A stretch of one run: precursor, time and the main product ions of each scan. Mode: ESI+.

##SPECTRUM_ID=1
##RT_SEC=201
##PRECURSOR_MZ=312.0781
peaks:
mz=208.0851; y=117 / mz=219.0785; y=133 / mz=238.0371; y=185 /
mz=240.0569; y=205 / mz=252.0570; y=999 / mz=253.0620; y=426 /
mz=254.0513; y=174 / mz=267.0792; y=324 / mz=268.0828; y=120 /
mz=312.0750; y=188

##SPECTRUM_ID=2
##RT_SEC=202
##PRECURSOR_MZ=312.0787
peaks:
mz=170.1068; y=157 / mz=219.0753; y=134 / mz=219.9819; y=134 /
mz=238.0425; y=228 / mz=252.0592; y=999 / mz=253.0638; y=239 /
mz=265.0932; y=157 / mz=267.0805; y=340 / mz=268.0836; y=295 /
mz=312.0777; y=493

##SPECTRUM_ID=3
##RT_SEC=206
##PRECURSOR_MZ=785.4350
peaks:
mz=226.1137; y=165 / mz=310.2065; y=159 / mz=326.2469; y=155 /
mz=328.2271; y=180 / mz=359.1562; y=999 / mz=360.1617; y=277 /
mz=409.2837; y=191 / mz=425.2739; y=125 / mz=459.2353; y=146 /
mz=785.4363; y=173

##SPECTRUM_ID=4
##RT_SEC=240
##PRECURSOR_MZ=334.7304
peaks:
mz=99.0443; y=250 / mz=123.1147; y=292 / mz=158.0264; y=153 /
mz=184.1322; y=171 / mz=202.1042; y=999 / mz=202.1397; y=148 /
mz=216.1227; y=259 / mz=225.0909; y=151 / mz=245.1447; y=224 /
mz=324.2161; y=272

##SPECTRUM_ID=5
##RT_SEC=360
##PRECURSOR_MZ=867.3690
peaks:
mz=437.1898; y=87 / mz=453.1656; y=999 / mz=454.1671; y=204 /
mz=454.2191; y=38 / mz=455.1665; y=160

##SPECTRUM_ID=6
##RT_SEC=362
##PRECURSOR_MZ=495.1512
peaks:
mz=70.9274; y=134 / mz=98.9760; y=136 / mz=143.0095; y=146 /
mz=166.1577; y=124 / mz=173.0073; y=120 / mz=184.0693; y=118 /
mz=386.3634; y=99 / mz=437.1917; y=999 / mz=438.1951; y=392 /
mz=439.1956; y=268

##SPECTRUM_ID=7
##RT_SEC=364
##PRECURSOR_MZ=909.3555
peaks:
mz=135.0017; y=54 / mz=409.2556; y=59 / mz=437.1917; y=999 /
mz=438.1977; y=332 / mz=493.2121; y=51 / mz=495.1512; y=154 /
mz=496.1644; y=70 / mz=499.1610; y=73 / mz=565.2216; y=53 /
mz=855.1444; y=53

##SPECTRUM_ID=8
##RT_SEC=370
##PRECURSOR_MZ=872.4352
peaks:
mz=277.1348; y=100 / mz=415.2066; y=162 / mz=416.2125; y=123 /
mz=437.1896; y=268 / mz=442.1996; y=129 / mz=453.1684; y=974 /
mz=454.1712; y=999 / mz=455.1685; y=394 / mz=456.1653; y=405 /
mz=777.5159; y=83

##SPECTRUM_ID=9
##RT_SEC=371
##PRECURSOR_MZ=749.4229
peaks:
mz=184.0735; y=210 / mz=189.1095; y=110 / mz=319.1401; y=113 /
mz=415.2290; y=110 / mz=416.2423; y=108 / mz=437.1934; y=999 /
mz=438.2046; y=244 / mz=453.1657; y=102 / mz=565.0605; y=108 /
mz=617.6738; y=110

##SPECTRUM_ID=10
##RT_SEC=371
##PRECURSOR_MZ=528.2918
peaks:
mz=91.0506; y=101 / mz=107.0809; y=110 / mz=111.0402; y=97 /
mz=117.0606; y=86 / mz=118.0823; y=97 / mz=135.0794; y=157 /
mz=203.0622; y=110 / mz=435.9753; y=102 / mz=437.1959; y=999 /
mz=438.1997; y=304

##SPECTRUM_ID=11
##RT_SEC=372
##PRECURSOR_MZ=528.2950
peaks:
mz=83.0045; y=126 / mz=114.0631; y=125 / mz=119.0819; y=316 /
mz=133.0636; y=126 / mz=135.0793; y=192 / mz=136.0800; y=175 /
mz=218.0189; y=123 / mz=367.0080; y=125 / mz=437.1932; y=999 /
mz=438.1953; y=288

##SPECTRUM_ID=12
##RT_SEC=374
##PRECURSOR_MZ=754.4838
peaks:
mz=264.2684; y=128 / mz=265.2744; y=135 / mz=275.2087; y=146 /
mz=437.1925; y=999 / mz=438.1972; y=313 / mz=439.1990; y=265 /
mz=570.6930; y=132 / mz=573.4793; y=150 / mz=642.9818; y=128 /
mz=729.1840; y=139

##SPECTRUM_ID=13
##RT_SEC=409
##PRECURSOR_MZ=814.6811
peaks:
mz=172.0490; y=89 / mz=179.0604; y=80 / mz=184.0714; y=999 /
mz=185.0729; y=88 / mz=281.1668; y=85 / mz=371.1632; y=91 /
mz=440.7740; y=79 / mz=629.5129; y=89 / mz=633.5811; y=141 /
mz=676.6608; y=82

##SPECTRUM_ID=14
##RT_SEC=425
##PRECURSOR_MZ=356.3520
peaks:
mz=106.0849; y=209 / mz=163.0659; y=167 / mz=184.0318; y=136 /
mz=215.1344; y=141 / mz=271.2983; y=136 / mz=295.3041; y=131 /
mz=320.0499; y=118 / mz=323.2587; y=120 / mz=338.3424; y=136 /
mz=356.3473; y=999

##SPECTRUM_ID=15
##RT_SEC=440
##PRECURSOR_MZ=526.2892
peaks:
mz=98.9799; y=120 / mz=167.9760; y=403 / mz=184.0713; y=709 /
mz=185.9865; y=138 / mz=341.2997; y=145 / mz=342.3091; y=179 /
mz=465.2335; y=999 / mz=466.2405; y=242 / mz=483.2482; y=169 /
mz=526.2839; y=644

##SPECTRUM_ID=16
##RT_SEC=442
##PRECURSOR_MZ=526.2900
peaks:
mz=104.1052; y=167 / mz=125.0007; y=83 / mz=167.9795; y=136 /
mz=184.0723; y=999 / mz=185.1148; y=82 / mz=341.3053; y=89 /
mz=465.2345; y=280 / mz=466.2350; y=96 / mz=524.3714; y=114 /
mz=526.2828; y=166

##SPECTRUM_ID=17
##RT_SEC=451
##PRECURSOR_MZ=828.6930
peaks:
mz=184.0724; y=999 / mz=185.0770; y=138 / mz=204.0816; y=154 /
mz=264.2650; y=320 / mz=264.3098; y=129 / mz=290.0903; y=129 /
mz=551.5251; y=159 / mz=630.6183; y=282 / mz=632.6265; y=147 /
mz=810.6633; y=143

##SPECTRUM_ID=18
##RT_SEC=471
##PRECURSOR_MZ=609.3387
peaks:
mz=47.9400; y=141 / mz=140.0642; y=129 / mz=153.0334; y=137 /
mz=214.1267; y=153 / mz=268.3072; y=133 / mz=284.1684; y=149 /
mz=425.3960; y=175 / mz=590.4529; y=137 / mz=607.3137; y=159 /
mz=609.3372; y=999

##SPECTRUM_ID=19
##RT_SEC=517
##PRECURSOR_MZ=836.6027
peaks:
mz=125.0007; y=88 / mz=184.0716; y=999 / mz=185.0766; y=87 /
mz=186.0763; y=99 / mz=283.0174; y=110 / mz=654.6101; y=73 /
mz=779.5992; y=80 / mz=780.5546; y=73 / mz=833.6943; y=88 /
mz=836.6010; y=146

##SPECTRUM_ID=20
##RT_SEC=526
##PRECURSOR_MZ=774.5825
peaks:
mz=184.0722; y=999 / mz=185.0728; y=154 / mz=252.2640; y=104 /
mz=264.2691; y=161 / mz=265.2696; y=77 / mz=282.2745; y=162 /
mz=574.5658; y=122 / mz=629.5530; y=83 / mz=633.5793; y=228 /
mz=758.5623; y=77

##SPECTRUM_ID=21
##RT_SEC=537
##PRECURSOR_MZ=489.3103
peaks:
mz=101.0685; y=130 / mz=211.1118; y=138 / mz=222.0883; y=136 /
mz=301.2191; y=130 / mz=307.1068; y=153 / mz=342.3247; y=164 /
mz=361.1890; y=179 / mz=413.1570; y=132 / mz=477.0894; y=130 /
mz=489.3091; y=999

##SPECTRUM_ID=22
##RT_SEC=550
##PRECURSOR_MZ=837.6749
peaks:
mz=184.0723; y=999 / mz=185.0740; y=143 / mz=283.0118; y=109 /
mz=654.6105; y=116 / mz=778.6193; y=196 / mz=779.6143; y=108 /
mz=780.5894; y=236 / mz=834.6707; y=119 / mz=835.6790; y=115 /
mz=837.6749; y=190

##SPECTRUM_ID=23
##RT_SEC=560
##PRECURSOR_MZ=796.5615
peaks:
mz=133.0891; y=179 / mz=146.9836; y=234 / mz=184.0738; y=999 /
mz=620.5931; y=205 / mz=652.5292; y=217 / mz=654.6547; y=172 /
mz=659.6003; y=270 / mz=739.5596; y=174 / mz=741.5486; y=279 /
mz=796.5521; y=198

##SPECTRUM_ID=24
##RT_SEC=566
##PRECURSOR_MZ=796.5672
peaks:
mz=115.0517; y=120 / mz=119.0781; y=111 / mz=184.0710; y=999 /
mz=319.2216; y=115 / mz=353.2860; y=116 / mz=366.1326; y=158 /
mz=651.5085; y=134 / mz=737.5635; y=115 / mz=778.6025; y=147 /
mz=782.5570; y=156

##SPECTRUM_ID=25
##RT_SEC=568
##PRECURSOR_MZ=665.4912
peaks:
mz=95.0841; y=134 / mz=252.2688; y=274 / mz=264.2661; y=721 /
mz=282.2745; y=246 / mz=409.2604; y=171 / mz=425.3763; y=132 /
mz=495.2652; y=189 / mz=552.3381; y=151 / mz=607.3859; y=237 /
mz=665.4967; y=999

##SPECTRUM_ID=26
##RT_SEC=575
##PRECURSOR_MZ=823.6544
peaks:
mz=184.0738; y=304 / mz=184.1150; y=144 / mz=185.0727; y=99 /
mz=186.0731; y=111 / mz=264.2652; y=118 / mz=423.3207; y=999 /
mz=424.3241; y=303 / mz=441.3341; y=258 / mz=648.6398; y=92 /
mz=756.5443; y=97

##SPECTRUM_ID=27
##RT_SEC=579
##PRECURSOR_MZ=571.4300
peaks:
mz=133.0854; y=964 / mz=155.0963; y=430 / mz=210.1196; y=418 /
mz=221.1386; y=459 / mz=281.8742; y=494 / mz=299.1718; y=610 /
mz=358.7717; y=494 / mz=385.3697; y=593 / mz=531.3391; y=999 /
mz=552.4950; y=418

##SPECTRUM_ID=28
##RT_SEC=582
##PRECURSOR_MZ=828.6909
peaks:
mz=184.0713; y=999 / mz=252.2672; y=81 / mz=264.2669; y=317 /
mz=265.2745; y=79 / mz=282.2784; y=84 / mz=618.6211; y=93 /
mz=630.6165; y=194 / mz=648.6276; y=144 / mz=687.6337; y=82 /
mz=810.6780; y=91

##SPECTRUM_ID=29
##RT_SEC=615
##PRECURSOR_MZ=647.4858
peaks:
mz=227.1243; y=105 / mz=252.2658; y=160 / mz=264.2695; y=731 /
mz=265.2722; y=230 / mz=282.2779; y=177 / mz=283.2887; y=139 /
mz=335.2188; y=99 / mz=645.4705; y=118 / mz=645.6028; y=114 /
mz=647.4865; y=999

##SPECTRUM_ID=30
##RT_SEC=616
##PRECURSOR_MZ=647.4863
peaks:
mz=123.0594; y=125 / mz=264.2662; y=703 / mz=265.2708; y=401 /
mz=282.2808; y=272 / mz=283.2769; y=119 / mz=285.2561; y=141 /
mz=313.2734; y=125 / mz=335.2172; y=138 / mz=645.5193; y=167 /
mz=647.4880; y=999

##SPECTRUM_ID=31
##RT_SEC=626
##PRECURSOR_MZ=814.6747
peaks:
mz=86.0956; y=115 / mz=97.0718; y=73 / mz=184.0712; y=999 /
mz=185.0733; y=145 / mz=233.1718; y=107 / mz=264.2679; y=265 /
mz=616.5989; y=96 / mz=617.5968; y=117 / mz=634.6042; y=216 /
mz=796.6866; y=73

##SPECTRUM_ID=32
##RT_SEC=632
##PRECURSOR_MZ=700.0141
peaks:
mz=87.0427; y=85 / mz=99.0825; y=41 / mz=115.0732; y=54 /
mz=117.0923; y=69 / mz=157.1213; y=175 / mz=175.1284; y=100 /
mz=177.1149; y=54 / mz=184.0716; y=999 / mz=206.1477; y=43 /
mz=233.1739; y=71

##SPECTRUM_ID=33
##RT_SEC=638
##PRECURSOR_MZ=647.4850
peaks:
mz=117.0907; y=162 / mz=252.2659; y=208 / mz=264.2665; y=999 /
mz=265.2680; y=258 / mz=313.2677; y=193 / mz=335.2159; y=233 /
mz=336.2196; y=185 / mz=645.4691; y=253 / mz=645.5939; y=233 /
mz=647.4820; y=738

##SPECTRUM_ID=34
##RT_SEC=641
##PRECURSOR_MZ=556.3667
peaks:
mz=87.0454; y=578 / mz=109.0634; y=512 / mz=133.0846; y=619 /
mz=147.1137; y=479 / mz=217.0432; y=537 / mz=247.1435; y=528 /
mz=266.2895; y=520 / mz=283.1680; y=999 / mz=291.1551; y=471 /
mz=371.2831; y=512

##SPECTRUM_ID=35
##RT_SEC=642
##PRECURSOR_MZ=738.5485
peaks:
mz=86.0900; y=34 / mz=86.1030; y=34 / mz=164.0081; y=68 /
mz=166.0836; y=35 / mz=184.0725; y=315 / mz=185.0757; y=34 /
mz=313.2740; y=33 / mz=599.5022; y=92 / mz=736.4943; y=39 /
mz=738.5474; y=999

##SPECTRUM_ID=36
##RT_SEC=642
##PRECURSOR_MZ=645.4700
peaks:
mz=123.1238; y=224 / mz=177.1134; y=190 / mz=239.1444; y=210 /
mz=264.2703; y=382 / mz=264.3236; y=207 / mz=285.1245; y=192 /
mz=302.0518; y=201 / mz=312.3018; y=215 / mz=332.2127; y=207 /
mz=645.4694; y=999

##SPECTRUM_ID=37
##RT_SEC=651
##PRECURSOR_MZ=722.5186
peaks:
mz=130.0993; y=339 / mz=165.1141; y=335 / mz=193.0916; y=363 /
mz=200.1204; y=397 / mz=203.1246; y=698 / mz=239.1335; y=445 /
mz=577.5219; y=999 / mz=578.5179; y=354 / mz=666.4882; y=803 /
mz=667.4885; y=425

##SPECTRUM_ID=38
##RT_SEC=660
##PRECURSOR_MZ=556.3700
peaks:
mz=87.0422; y=782 / mz=117.1037; y=758 / mz=124.0845; y=746 /
mz=266.7597; y=746 / mz=283.0471; y=782 / mz=283.2646; y=999 /
mz=284.3027; y=770 / mz=313.2055; y=770 / mz=429.3361; y=914 /
mz=554.5686; y=999

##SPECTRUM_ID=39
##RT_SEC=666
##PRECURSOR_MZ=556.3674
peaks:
mz=87.0452; y=592 / mz=101.0964; y=727 / mz=107.9634; y=592 /
mz=212.2369; y=630 / mz=283.2774; y=708 / mz=285.2415; y=630 /
mz=382.4267; y=650 / mz=400.2243; y=630 / mz=435.2486; y=630 /
mz=554.5588; y=999

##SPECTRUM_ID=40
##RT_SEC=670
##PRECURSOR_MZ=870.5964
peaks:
mz=87.0424; y=999 / mz=145.0864; y=264 / mz=175.1324; y=317 /
mz=200.1206; y=256 / mz=203.1261; y=609 / mz=258.1649; y=479 /
mz=261.1684; y=456 / mz=287.1838; y=326 / mz=868.5914; y=259 /
mz=870.5958; y=398

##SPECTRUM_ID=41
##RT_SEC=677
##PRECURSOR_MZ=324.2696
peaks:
mz=81.0564; y=139 / mz=87.0240; y=123 / mz=99.0123; y=119 /
mz=112.0181; y=167 / mz=210.1310; y=108 / mz=217.1099; y=117 /
mz=246.8553; y=129 / mz=280.2609; y=129 / mz=282.3114; y=135 /
mz=324.2706; y=999

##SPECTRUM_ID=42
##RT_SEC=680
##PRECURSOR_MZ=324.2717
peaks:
mz=99.0099; y=133 / mz=100.0165; y=89 / mz=112.0188; y=205 /
mz=113.0269; y=91 / mz=123.0639; y=71 / mz=152.0813; y=85 /
mz=210.1290; y=77 / mz=268.0869; y=81 / mz=294.2232; y=73 /
mz=324.2732; y=999

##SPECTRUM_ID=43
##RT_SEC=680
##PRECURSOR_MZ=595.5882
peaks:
mz=96.0914; y=123 / mz=244.8397; y=128 / mz=252.2624; y=118 /
mz=264.2665; y=999 / mz=265.2704; y=265 / mz=282.2754; y=290 /
mz=309.3258; y=156 / mz=310.3115; y=213 / mz=535.3247; y=116 /
mz=593.6003; y=151

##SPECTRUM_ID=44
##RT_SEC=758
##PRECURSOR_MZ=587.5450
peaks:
mz=162.9925; y=141 / mz=175.1289; y=163 / mz=216.9128; y=129 /
mz=226.9423; y=211 / mz=249.1026; y=163 / mz=265.2733; y=129 /
mz=313.2114; y=136 / mz=332.8714; y=134 / mz=424.9536; y=146 /
mz=587.5494; y=999

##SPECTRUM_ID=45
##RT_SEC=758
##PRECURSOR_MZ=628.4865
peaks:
mz=108.0830; y=156 / mz=158.9645; y=161 / mz=312.1533; y=145 /
mz=313.2697; y=291 / mz=508.1740; y=159 / mz=560.5017; y=999 /
mz=560.6021; y=152 / mz=561.4995; y=528 / mz=562.5029; y=185 /
mz=585.5135; y=182

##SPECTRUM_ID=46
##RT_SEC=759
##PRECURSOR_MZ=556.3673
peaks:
mz=87.0445; y=452 / mz=89.0588; y=500 / mz=133.1000; y=746 /
mz=158.9570; y=540 / mz=203.1252; y=814 / mz=226.9492; y=459 /
mz=327.1972; y=547 / mz=366.8473; y=506 / mz=469.3177; y=459 /
mz=554.5529; y=999

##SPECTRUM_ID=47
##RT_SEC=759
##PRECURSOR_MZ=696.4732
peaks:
mz=96.0888; y=114 / mz=133.0610; y=113 / mz=158.9620; y=118 /
mz=235.1865; y=135 / mz=261.1744; y=132 / mz=311.3011; y=113 /
mz=560.4957; y=999 / mz=561.4996; y=473 / mz=562.6324; y=113 /
mz=694.6146; y=135

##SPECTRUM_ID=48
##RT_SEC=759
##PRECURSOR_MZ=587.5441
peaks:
mz=93.0690; y=156 / mz=97.0970; y=161 / mz=121.0513; y=185 /
mz=147.1154; y=180 / mz=151.0597; y=148 / mz=243.1519; y=201 /
mz=257.1580; y=140 / mz=585.2198; y=151 / mz=585.6321; y=143 /
mz=587.5428; y=999

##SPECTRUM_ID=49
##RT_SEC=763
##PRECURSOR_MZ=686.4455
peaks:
mz=87.0409; y=147 / mz=131.0354; y=118 / mz=388.3677; y=115 /
mz=430.3162; y=115 / mz=559.2970; y=109 / mz=560.5013; y=999 /
mz=560.5565; y=112 / mz=561.5048; y=483 / mz=562.5132; y=142 /
mz=619.5283; y=183

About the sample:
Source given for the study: Homo sapiens
Instrument: maXis
Preparation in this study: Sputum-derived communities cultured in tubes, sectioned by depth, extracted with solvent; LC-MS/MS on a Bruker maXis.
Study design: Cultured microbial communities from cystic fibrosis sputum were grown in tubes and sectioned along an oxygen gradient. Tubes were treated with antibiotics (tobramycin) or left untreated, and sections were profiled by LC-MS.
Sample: treatment: untreated; material: sputum culture section
Dataset: 3D WinCF Tubes
Keywords: cystic fibrosis
